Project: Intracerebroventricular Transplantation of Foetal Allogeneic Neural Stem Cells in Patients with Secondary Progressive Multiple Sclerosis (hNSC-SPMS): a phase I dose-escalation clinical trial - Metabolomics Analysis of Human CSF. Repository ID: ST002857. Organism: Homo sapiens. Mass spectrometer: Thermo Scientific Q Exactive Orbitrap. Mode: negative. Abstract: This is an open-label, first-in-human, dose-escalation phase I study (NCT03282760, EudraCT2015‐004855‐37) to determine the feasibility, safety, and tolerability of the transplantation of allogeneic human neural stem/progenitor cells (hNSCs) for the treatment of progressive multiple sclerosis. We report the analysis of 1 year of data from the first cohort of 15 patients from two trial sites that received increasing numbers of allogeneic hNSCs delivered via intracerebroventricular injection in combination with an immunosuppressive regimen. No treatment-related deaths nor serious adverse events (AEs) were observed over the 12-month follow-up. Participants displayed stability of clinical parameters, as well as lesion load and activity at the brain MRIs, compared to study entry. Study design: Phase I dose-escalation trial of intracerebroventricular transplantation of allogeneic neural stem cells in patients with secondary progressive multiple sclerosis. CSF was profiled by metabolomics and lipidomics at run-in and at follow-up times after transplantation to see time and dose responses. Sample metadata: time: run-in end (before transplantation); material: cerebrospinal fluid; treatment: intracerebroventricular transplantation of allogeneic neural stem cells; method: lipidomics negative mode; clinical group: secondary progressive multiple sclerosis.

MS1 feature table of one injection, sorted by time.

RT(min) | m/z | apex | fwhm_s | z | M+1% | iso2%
0.41 | 344.959 | 4.8e4 | 3 | - | - | -
0.41 | 146.024 | 4.7e4 | 4 | - | - | -
0.41 | 354.961 | 4.7e4 | 3 | - | - | -
0.41 | 166.098 | 4.5e4 | 51 | - | - | -
0.41 | 162.066 | 4.1e4 | 42 | - | - | -
0.41 | 249.023 | 3.6e4 | 2 | - | - | -
0.41 | 635.000 | 3.5e4 | 3 | - | - | -
0.42 | 447.035 | 9.4e4 | 11 | - | - | -
0.42 | 222.125 | 6.6e4 | 68 | - | - | -
0.42 | 248.141 | 5.9e4 | 49 | - | - | -
0.42 | 234.125 | 5.4e4 | 57 | - | - | -
0.42 | 217.109 | 4.2e4 | 45 | - | - | -
0.42 | 224.140 | 3.9e4 | 57 | - | - | -
0.42 | 255.108 | 3.7e4 | 7 | - | - | -
0.42 | 229.109 | 3.5e4 | 42 | - | - | -
0.42 | 529.038 | 3.4e4 | 9 | - | - | -
0.42 | 546.963 | 3.4e4 | 3 | - | - | -
0.43 | 190.098 | 8.1e4 | 64 | - | - | -
0.43 | 188.082 | 5.1e4 | 56 | - | - | -
0.43 | 208.109 | 4.6e4 | 55 | - | - | -
0.43 | 165.066 | 4.6e4 | 65 | - | - | -
0.43 | 194.093 | 4.3e4 | 43 | - | - | -
0.43 | 206.093 | 4.3e4 | 51 | - | - | -
0.43 | 358.995 | 4.1e4 | 13 | - | - | -
0.43 | 153.066 | 4.1e4 | 75 | - | - | -
0.43 | 191.093 | 3.8e4 | 44 | - | - | -
0.43 | 203.093 | 3.6e4 | 42 | - | - | -
0.43 | 275.152 | 2.8e4 | 61 | - | - | -
0.43 | 159.067 | 2.4e4 | 44 | - | - | -
0.43 | 207.113 | 5.5e4 | 98 | - | - | -
0.43 | 173.104 | 5.0e4 | 12 | - | - | -
0.43 | 148.051 | 3.4e4 | 44 | - | - | -
0.43 | 243.125 | 2.5e4 | 50 | - | - | -
0.43 | 405.024 | 2.2e4 | 4 | - | - | -
0.43 | 463.012 | 2.1e4 | 9 | - | - | -
0.43 | 278.151 | 1.8e4 | 41 | - | - | -
0.44 | 365.032 | 1.1e5 | 17 | 1 | 21 | -
0.44 | 262.102 | 2.9e4 | 11 | - | - | -
0.44 | 189.078 | 2.5e4 | 49 | - | - | -
0.44 | 364.962 | 2.2e4 | 6 | - | - | -
0.44 | 179.093 | 2.1e4 | 44 | - | - | -
0.44 | 237.136 | 1.9e4 | 41 | - | - | -
0.45 | 176.082 | 7.3e4 | 67 | - | - | -
0.45 | 151.050 | 4.0e4 | 74 | - | - | -
0.45 | 263.096 | 2.8e4 | 12 | - | - | -
0.45 | 157.051 | 2.3e4 | 41 | - | - | -
0.45 | 136.051 | 2.1e4 | 42 | - | - | -
0.45 | 277.167 | 1.7e4 | 40 | - | - | -
0.45 | 227.004 | 1.5e4 | 3 | - | - | -
0.45 | 141.191 | 2.3e4 | 3 | - | - | -
0.45 | 218.130 | 2.0e4 | 41 | - | - | -
0.46 | 202.098 | 4.6e4 | 56 | - | - | -
0.46 | 232.109 | 2.8e4 | 51 | - | - | -
0.46 | 176.980 | 2.6e4 | 7 | - | - | -
0.46 | 180.077 | 2.2e4 | 52 | - | - | -
0.46 | 258.984 | 2.0e4 | 4 | - | - | -
0.46 | 367.029 | 1.4e4 | 17 | - | - | -
0.47 | 158.938 | 2.8e4 | 16 | - | - | -
0.47 | 231.090 | 2.3e4 | 8 | - | - | -
0.48 | 258.136 | 1.3e4 | 36 | - | - | -
0.48 | 230.104 | 1.2e4 | 33 | - | - | -
0.50 | 294.993 | 1.2e4 | 8 | - | - | -
0.50 | 262.120 | 1.2e4 | 3 | - | - | -
0.51 | 351.016 | 2.7e4 | 24 | - | - | -
0.51 | 250.120 | 2.5e4 | 63 | - | - | -
0.51 | 263.140 | 1.0e4 | 5 | - | - | -
0.51 | 198.941 | 1.4e4 | 39 | - | - | -
0.51 | 746.138 | 1.3e4 | 37 | - | - | -
0.51 | 189.066 | 9.8e3 | 7 | - | - | -
0.52 | 326.926 | 2.9e4 | 6 | - | - | -
0.52 | 299.007 | 2.5e4 | 24 | - | - | -
0.52 | 138.019 | 1.6e4 | 6 | - | - | -
0.52 | 328.929 | 1.3e4 | 3 | - | - | -
0.52 | 168.036 | 1.2e4 | 4 | - | - | -
0.52 | 304.933 | 1.1e4 | 4 | - | - | -
0.52 | 198.077 | 9.2e3 | 3 | - | - | -
0.53 | 225.062 | 7.2e4 | 9 | - | - | -
0.53 | 220.109 | 4.1e4 | 64 | - | - | -
0.53 | 323.927 | 2.1e4 | 6 | - | - | -
0.53 | 310.931 | 1.9e4 | 8 | - | - | -
0.53 | 320.928 | 1.8e4 | 7 | - | - | -
0.53 | 251.151 | 1.6e4 | 39 | - | - | -
0.53 | 308.931 | 1.6e4 | 4 | - | - | -
0.53 | 325.927 | 1.5e4 | 5 | - | - | -
0.53 | 307.932 | 1.5e4 | 3 | - | - | -
0.53 | 227.022 | 1.3e4 | 15 | - | - | -
0.53 | 206.942 | 1.2e4 | 37 | - | - | -
0.53 | 258.125 | 1.1e4 | 5 | - | - | -
0.53 | 515.022 | 9.3e3 | 5 | - | - | -
0.54 | 242.038 | 2.9e4 | 7 | - | - | -
0.54 | 285.026 | 2.5e4 | 21 | - | - | -
0.54 | 152.967 | 2.0e4 | 10 | - | - | -
0.54 | 247.031 | 1.7e4 | 6 | - | - | -
0.54 | 276.136 | 1.2e4 | 33 | - | - | -
0.54 | 128.034 | 8.8e3 | 2 | - | - | -
0.54 | 209.067 | 4.1e4 | 11 | - | - | -
0.54 | 227.004 | 1.4e4 | 4 | - | - | -
0.55 | 433.019 | 2.7e4 | 16 | - | - | -
0.55 | 256.120 | 1.2e4 | 36 | - | - | -
0.55 | 268.167 | 1.2e4 | 8 | - | - | -
0.55 | 228.114 | 1.2e4 | 30 | - | - | -
0.55 | 131.081 | 8.9e3 | 2 | - | - | -
0.56 | 305.031 | 3.4e4 | 5 | - | - | -
0.56 | 227.140 | 2.3e4 | 41 | - | - | -
0.56 | 243.036 | 1.9e4 | 7 | - | - | -
0.56 | 431.124 | 9.6e3 | 3 | - | - | -
0.56 | 181.035 | 3.2e4 | 13 | - | - | -
0.56 | 204.940 | 2.4e4 | 41 | - | - | -
0.56 | 186.078 | 1.0e4 | 22 | - | - | -
0.56 | 191.118 | 9.3e3 | 5 | - | - | -
0.56 | 230.093 | 8.7e3 | 2 | - | - | -
0.57 | 143.107 | 3.0e4 | 44 | - | - | -
0.57 | 319.178 | 1.0e4 | 8 | - | - | -
0.58 | 129.055 | 9.6e3 | 31 | - | - | -
0.58 | 226.029 | 1.1e4 | 6 | - | - | -
0.58 | 214.108 | 9.3e3 | 3 | - | - | -
0.59 | 201.940 | 1.6e4 | 38 | - | - | -
0.59 | 183.102 | 9.8e3 | 2 | - | - | -
0.60 | 178.972 | 1.5e4 | 19 | - | - | -
0.60 | 546.963 | 1.2e4 | 6 | - | - | -
0.60 | 307.178 | 8.1e3 | 7 | - | - | -
0.60 | 216.124 | 1.6e4 | 40 | - | - | -
0.60 | 306.183 | 1.4e4 | 37 | - | - | -
0.60 | 176.092 | 1.2e4 | 37 | - | - | -
0.60 | 209.104 | 1.0e4 | 3 | - | - | -
0.60 | 192.102 | 9.4e3 | 9 | - | - | -
0.61 | 219.089 | 1.1e4 | 27 | - | - | -
0.61 | 135.044 | 1.0e4 | 14 | - | - | -
0.61 | 272.151 | 1.0e4 | 6 | - | - | -
0.61 | 186.067 | 7.9e3 | 3 | - | - | -
0.62 | 191.128 | 1.2e4 | 12 | - | - | -
0.62 | 218.104 | 1.0e4 | 5 | - | - | -
0.63 | 169.061 | 1.7e4 | 50 | - | - | -
0.63 | 241.119 | 1.6e4 | 40 | - | - | -
0.63 | 671.100 | 8.3e3 | 5 | - | - | -
0.63 | 241.063 | 1.2e4 | 5 | - | - | -
0.63 | 244.109 | 1.0e4 | 16 | - | - | -
0.63 | 187.098 | 9.6e3 | 38 | - | - | -
0.63 | 200.093 | 7.6e3 | 5 | - | - | -
0.64 | 322.178 | 1.2e4 | 11 | - | - | -
0.64 | 210.088 | 9.3e3 | 5 | - | - | -
0.64 | 199.098 | 8.1e3 | 4 | - | - | -
0.65 | 212.104 | 2.9e4 | 52 | - | - | -
0.65 | 173.092 | 8.6e3 | 8 | - | - | -
0.65 | 197.154 | 8.5e3 | 5 | - | - | -
0.66 | 198.905 | 2.7e4 | 40 | - | - | -
0.67 | 279.147 | 1.1e4 | 32 | - | - | -
0.67 | 194.082 | 9.8e3 | 12 | - | - | -
0.67 | 236.104 | 2.3e4 | 41 | - | - | -
0.68 | 157.061 | 1.3e4 | 36 | - | - | -
0.68 | 232.120 | 1.1e4 | 15 | - | - | -
0.68 | 134.060 | 9.7e3 | 5 | - | - | -
0.68 | 191.118 | 9.3e3 | 4 | - | - | -
0.68 | 190.062 | 8.3e3 | 5 | - | - | -
0.69 | 150.066 | 1.1e5 | 47 | - | - | -
0.69 | 153.102 | 8.9e4 | 45 | - | - | -
0.69 | 191.082 | 4.1e4 | 44 | - | - | -
0.69 | 140.082 | 1.7e4 | 58 | - | - | -
0.69 | 256.130 | 1.3e4 | 9 | - | - | -
0.69 | 189.124 | 1.1e4 | 10 | - | - | -
0.69 | 229.119 | 1.0e4 | 4 | - | - | -
0.69 | 225.186 | 8.4e3 | 2 | - | - | -
0.69 | 160.087 | 1.2e4 | 31 | - | - | -
0.69 | 293.162 | 1.0e4 | 16 | - | - | -
0.69 | 128.034 | 8.9e3 | 29 | - | - | -
0.70 | 245.141 | 1.3e4 | 38 | - | - | -
0.70 | 296.162 | 1.2e4 | 37 | - | - | -
0.70 | 272.141 | 1.0e4 | 24 | - | - | -
0.70 | 382.956 | 1.0e4 | 22 | - | - | -
0.70 | 242.104 | 9.7e3 | 9 | - | - | -
0.71 | 131.060 | 1.7e4 | 61 | - | - | -
0.71 | 172.087 | 8.8e3 | 7 | - | - | -
0.71 | 174.067 | 3.3e4 | 44 | - | - | -
0.71 | 168.113 | 1.9e4 | 39 | - | - | -
0.71 | 227.094 | 1.2e4 | 32 | - | - | -
0.71 | 194.129 | 1.1e4 | 18 | - | - | -
0.72 | 137.071 | 1.1e5 | 45 | 1 | 9 | -
0.72 | 149.071 | 8.6e4 | 92 | - | - | -
0.72 | 163.087 | 7.6e4 | 101 | 1 | 11 | -
0.72 | 127.087 | 4.0e4 | 53 | - | - | -
0.72 | 132.056 | 3.1e4 | 45 | - | - | -
0.72 | 125.071 | 2.7e4 | 57 | - | - | -
0.72 | 134.035 | 1.7e4 | 42 | - | - | -
0.72 | 178.062 | 1.5e4 | 40 | - | - | -
0.72 | 221.093 | 9.8e3 | 7 | - | - | -
0.72 | 191.101 | 9.8e3 | 18 | - | - | -
0.72 | 194.118 | 9.6e3 | 11 | - | - | -
0.73 | 310.178 | 1.2e4 | 37 | - | - | -
0.73 | 189.066 | 9.7e3 | 14 | - | - | -
0.73 | 163.050 | 9.7e3 | 9 | - | - | -
0.73 | 173.092 | 9.2e3 | 11 | - | - | -
0.73 | 253.120 | 8.5e3 | 5 | - | - | -
0.73 | 221.067 | 8.0e3 | 3 | - | - | -
0.73 | 546.962 | 7.4e3 | 3 | - | - | -
0.73 | 175.133 | 7.4e3 | 5 | - | - | -
0.73 | 215.093 | 2.9e4 | 35 | - | - | -
0.73 | 154.098 | 2.7e4 | 52 | - | - | -
0.73 | 258.125 | 1.1e4 | 25 | - | - | -
0.74 | 144.056 | 2.1e4 | 45 | - | - | -
0.74 | 166.061 | 1.7e4 | 38 | - | - | -
0.74 | 305.162 | 1.3e4 | 33 | - | - | -
0.74 | 217.098 | 1.0e4 | 17 | - | - | -
0.74 | 179.118 | 9.7e3 | 10 | - | - | -
0.74 | 255.125 | 8.8e3 | 4 | - | - | -
0.75 | 294.146 | 1.1e4 | 32 | - | - | -
0.75 | 231.114 | 8.4e3 | 5 | - | - | -
0.75 | 208.098 | 7.8e3 | 6 | - | - | -
0.76 | 160.892 | 1.2e5 | 52 | - | - | -
0.76 | 187.062 | 1.1e4 | 8 | - | - | -
0.76 | 499.090 | 1.1e4 | 19 | - | - | -
0.76 | 142.040 | 9.1e3 | 26 | - | - | -
0.76 | 197.154 | 8.1e3 | 4 | - | - | -
0.76 | 164.895 | 7.5e4 | 52 | - | - | -
0.76 | 161.893 | 7.0e4 | 52 | - | - | -
0.76 | 231.125 | 2.8e4 | 41 | - | - | -
0.76 | 213.124 | 2.1e4 | 44 | - | - | -
0.76 | 185.082 | 1.6e4 | 38 | - | - | -
0.76 | 144.102 | 1.1e4 | 31 | - | - | -
0.76 | 262.120 | 1.0e4 | 21 | - | - | -
0.76 | 265.131 | 9.7e3 | 10 | - | - | -
0.76 | 285.136 | 8.3e3 | 6 | - | - | -
0.76 | 158.126 | 8.2e3 | 5 | - | - | -
0.77 | 135.055 | 2.6e4 | 57 | - | - | -
0.77 | 131.035 | 1.4e4 | 31 | - | - | -
0.77 | 265.167 | 1.1e4 | 25 | - | - | -
0.77 | 146.035 | 8.1e3 | 7 | - | - | -
0.78 | 264.952 | 2.8e4 | 53 | - | - | -
0.78 | 290.151 | 1.3e4 | 22 | - | - | -
0.78 | 183.067 | 9.2e3 | 8 | - | - | -
0.78 | 299.151 | 7.4e3 | 6 | - | - | -
0.79 | 233.141 | 1.4e4 | 37 | - | - | -
0.79 | 282.146 | 1.1e4 | 35 | - | - | -
0.79 | 222.088 | 1.0e4 | 25 | - | - | -
0.79 | 189.124 | 9.7e3 | 2 | - | - | -
0.79 | 307.178 | 9.5e3 | 7 | - | - | -
0.79 | 229.119 | 9.0e3 | 10 | - | - | -
0.79 | 304.167 | 8.8e3 | 9 | - | - | -
0.79 | 159.893 | 1.2e5 | 53 | - | - | -
0.79 | 158.892 | 6.7e4 | 51 | - | - | -
0.79 | 210.088 | 1.0e4 | 8 | - | - | -
0.79 | 163.050 | 1.0e4 | 5 | - | - | -
0.79 | 167.118 | 9.7e3 | 19 | - | - | -
0.79 | 274.131 | 8.2e3 | 3 | - | - | -
0.79 | 183.138 | 8.1e3 | 8 | - | - | -
0.79 | 164.090 | 7.3e3 | 2 | - | - | -
0.80 | 218.104 | 9.6e3 | 13 | - | - | -
0.80 | 201.124 | 8.0e3 | 11 | - | - | -
0.80 | 156.077 | 8.0e3 | 2 | - | - | -
0.80 | 242.151 | 7.0e3 | 3 | - | - | -
0.81 | 337.236 | 9.8e3 | 9 | - | - | -
0.81 | 359.015 | 9.0e3 | 4 | - | - | -
0.81 | 207.088 | 1.1e4 | 37 | - | - | -
0.81 | 167.090 | 9.4e3 | 17 | - | - | -
0.81 | 226.108 | 9.3e3 | 2 | - | - | -
0.81 | 303.183 | 8.5e3 | 4 | - | - | -
0.81 | 431.124 | 8.5e3 | 2 | - | - | -
0.82 | 147.055 | 3.2e4 | 55 | - | - | -
0.82 | 226.120 | 1.7e4 | 40 | - | - | -
0.82 | 134.071 | 1.2e4 | 42 | - | - | -
0.82 | 154.106 | 9.4e3 | 15 | - | - | -
0.82 | 201.103 | 8.9e3 | 4 | - | - | -
0.83 | 156.894 | 1.1e5 | 52 | - | - | -
0.83 | 164.082 | 9.7e4 | 59 | - | - | -
0.83 | 192.114 | 4.7e4 | 77 | - | - | -
0.83 | 130.040 | 3.3e4 | 58 | - | - | -
0.83 | 219.125 | 2.3e4 | 41 | - | - | -
0.83 | 187.087 | 1.7e4 | 47 | - | - | -
0.83 | 201.078 | 1.6e4 | 39 | - | - | -
0.83 | 302.162 | 1.1e4 | 19 | - | - | -
0.83 | 238.892 | 1.0e4 | 13 | - | - | -
0.83 | 213.078 | 9.7e3 | 5 | - | - | -
0.83 | 271.167 | 9.2e3 | 13 | - | - | -
0.83 | 226.156 | 9.2e3 | 8 | - | - | -
0.83 | 246.136 | 9.1e3 | 11 | - | - | -
0.83 | 214.189 | 8.8e3 | 16 | - | - | -
0.83 | 251.115 | 8.7e3 | 11 | - | - | -
0.83 | 220.996 | 7.0e3 | 3 | - | - | -
0.83 | 143.045 | 6.7e4 | 45 | - | - | -
0.83 | 176.980 | 1.1e4 | 15 | - | - | -
0.83 | 231.114 | 9.6e3 | 5 | - | - | -
0.84 | 152.967 | 1.5e4 | 5 | - | - | -
0.84 | 195.077 | 1.4e4 | 39 | - | - | -
0.85 | 243.036 | 1.4e4 | 7 | - | - | -
0.85 | 214.108 | 1.1e4 | 16 | - | - | -
0.85 | 158.035 | 7.9e3 | 5 | - | - | -
0.85 | 168.999 | 7.1e3 | 6 | - | - | -
0.85 | 155.082 | 3.5e4 | 57 | - | - | -
0.85 | 171.067 | 2.7e4 | 45 | - | - | -
0.85 | 166.974 | 9.9e3 | 20 | - | - | -
0.85 | 197.154 | 9.7e3 | 5 | - | - | -
0.85 | 257.141 | 9.2e3 | 14 | - | - | -
0.85 | 162.019 | 9.1e3 | 13 | - | - | -
0.85 | 230.130 | 8.3e3 | 14 | - | - | -
0.85 | 200.093 | 8.0e3 | 13 | - | - | -
0.85 | 298.177 | 7.0e3 | 4 | - | - | -
0.86 | 161.082 | 1.2e4 | 25 | - | - | -
0.86 | 232.120 | 1.2e4 | 16 | - | - | -
0.86 | 227.022 | 1.1e4 | 14 | - | - | -
0.86 | 209.104 | 1.0e4 | 20 | - | - | -
0.86 | 182.101 | 8.1e3 | 5 | - | - | -
0.87 | 263.140 | 1.0e4 | 18 | - | - | -
0.87 | 276.147 | 8.5e3 | 3 | - | - | -
0.87 | 346.056 | 8.0e3 | 8 | - | - | -
0.87 | 177.077 | 3.5e4 | 29 | - | - | -
0.87 | 133.076 | 9.6e3 | 4 | - | - | -
0.88 | 204.904 | 3.9e4 | 51 | - | - | -
0.88 | 255.125 | 8.4e3 | 4 | - | - | -
0.90 | 466.111 | 9.5e3 | 4 | - | - | -
0.90 | 244.109 | 7.9e3 | 3 | - | - | -
0.90 | 247.145 | 7.7e3 | 3 | - | - | -
0.90 | 238.892 | 8.1e3 | 12 | - | - | -
0.90 | 221.067 | 7.2e3 | 2 | - | - | -
0.91 | 151.070 | 9.0e3 | 24 | - | - | -
0.92 | 293.176 | 1.2e4 | 6 | - | - | -
0.92 | 263.140 | 1.1e4 | 11 | - | - | -
0.92 | 282.183 | 9.7e3 | 18 | - | - | -
0.92 | 281.187 | 9.6e3 | 8 | - | - | -
0.92 | 358.995 | 8.8e3 | 5 | - | - | -
0.92 | 239.202 | 7.2e3 | 6 | - | - | -
0.92 | 177.086 | 7.8e3 | 4 | - | - | -
0.92 | 277.156 | 7.7e3 | 4 | - | - | -
0.92 | 270.252 | 7.1e3 | 3 | - | - | -
0.93 | 175.133 | 8.6e3 | 10 | - | - | -
0.93 | 213.078 | 7.2e3 | 4 | - | - | -
0.95 | 671.099 | 9.7e3 | 15 | - | - | -
0.95 | 237.044 | 8.9e3 | 7 | - | - | -
0.95 | 199.098 | 7.9e3 | 9 | - | - | -
0.95 | 299.151 | 8.1e3 | 7 | - | - | -
0.95 | 285.136 | 7.2e3 | 7 | - | - | -
0.96 | 301.167 | 1.6e4 | 37 | - | - | -
0.96 | 186.067 | 9.1e3 | 22 | - | - | -
0.96 | 201.103 | 6.9e3 | 4 | - | - | -
0.96 | 318.996 | 6.8e3 | 4 | - | - | -
0.96 | 374.046 | 1.1e4 | 13 | - | - | -
0.96 | 221.093 | 8.7e3 | 4 | - | - | -
0.96 | 303.183 | 8.3e3 | 6 | - | - | -
0.96 | 210.088 | 7.9e3 | 3 | - | - | -
0.96 | 242.105 | 7.7e3 | 6 | - | - | -
0.96 | 276.147 | 6.8e3 | 2 | - | - | -
0.97 | 240.871 | 3.8e4 | 43 | - | - | -
0.97 | 258.868 | 1.1e4 | 4 | - | - | -
0.97 | 431.123 | 8.6e3 | 12 | - | - | -
0.97 | 148.087 | 8.2e3 | 4 | - | - | -
0.98 | 234.872 | 2.1e4 | 45 | - | - | -
0.98 | 235.109 | 1.1e4 | 37 | - | - | -
0.98 | 194.883 | 1.0e4 | 26 | - | - | -
0.98 | 194.082 | 9.3e3 | 12 | - | - | -
0.98 | 252.865 | 8.3e3 | 7 | - | - | -
0.98 | 288.147 | 8.0e3 | 9 | - | - | -
0.99 | 182.101 | 7.3e3 | 4 | - | - | -
1.00 | 320.198 | 1.0e4 | 16 | - | - | -
1.00 | 293.162 | 9.8e3 | 4 | - | - | -
1.00 | 189.066 | 8.9e3 | 7 | - | - | -
1.00 | 208.098 | 8.2e3 | 11 | - | - | -
1.01 | 195.138 | 1.2e4 | 10 | - | - | -
1.01 | 220.996 | 1.0e4 | 13 | - | - | -
1.01 | 207.077 | 7.9e3 | 16 | - | - | -
1.01 | 244.109 | 8.9e3 | 8 | - | - | -
1.01 | 284.170 | 7.2e3 | 5 | - | - | -
1.01 | 230.093 | 6.2e3 | 3 | - | - | -
1.02 | 244.156 | 9.5e3 | 11 | - | - | -
1.02 | 229.119 | 8.7e3 | 3 | - | - | -
1.02 | 226.181 | 8.3e3 | 4 | - | - | -
1.03 | 377.058 | 2.1e4 | 4 | - | - | -
1.03 | 254.865 | 1.7e4 | 27 | - | - | -
1.03 | 250.867 | 1.2e4 | 20 | - | - | -
1.03 | 298.177 | 9.1e3 | 4 | - | - | -
1.04 | 399.040 | 1.4e4 | 4 | - | - | -
1.04 | 255.055 | 1.0e4 | 5 | - | - | -
1.04 | 167.118 | 9.7e3 | 11 | - | - | -
1.04 | 327.193 | 8.6e3 | 3 | - | - | -
1.04 | 226.108 | 8.4e3 | 6 | - | - | -
1.04 | 203.082 | 8.2e3 | 4 | - | - | -
1.04 | 194.981 | 8.0e3 | 4 | - | - | -
1.04 | 221.093 | 8.0e3 | 3 | - | - | -
1.04 | 185.129 | 1.1e4 | 32 | - | - | -
1.04 | 187.133 | 7.8e3 | 7 | - | - | -
1.05 | 253.120 | 9.3e3 | 13 | - | - | -
1.05 | 208.098 | 7.7e3 | 2 | - | - | -
1.05 | 134.060 | 7.7e3 | 4 | - | - | -
1.06 | 239.202 | 8.7e3 | 2 | - | - | -
1.07 | 247.145 | 9.8e3 | 5 | - | - | -
1.07 | 235.145 | 1.7e4 | 38 | - | - | -
1.07 | 146.081 | 1.2e4 | 46 | - | - | -
1.07 | 252.865 | 8.1e3 | 4 | - | - | -
1.07 | 175.133 | 7.6e3 | 3 | - | - | -
1.08 | 183.102 | 1.1e4 | 21 | - | - | -
1.08 | 265.167 | 1.0e4 | 6 | - | - | -
1.09 | 146.965 | 3.6e4 | 16 | - | - | -
1.09 | 237.871 | 2.4e4 | 38 | - | - | -
1.09 | 174.113 | 1.9e4 | 50 | - | - | -
1.09 | 196.097 | 1.5e4 | 37 | - | - | -
1.09 | 316.058 | 1.0e4 | 2 | - | - | -
1.09 | 163.050 | 8.7e3 | 2 | - | - | -
1.09 | 129.091 | 7.2e3 | 6 | - | - | -
1.09 | 157.122 | 1.0e5 | 29 | - | - | -
1.09 | 299.051 | 1.1e4 | 2 | - | - | -
1.09 | 159.975 | 8.7e3 | 2 | - | - | -
1.10 | 191.128 | 1.1e4 | 20 | - | - | -
1.11 | 394.946 | 3.6e4 | 6 | - | - | -
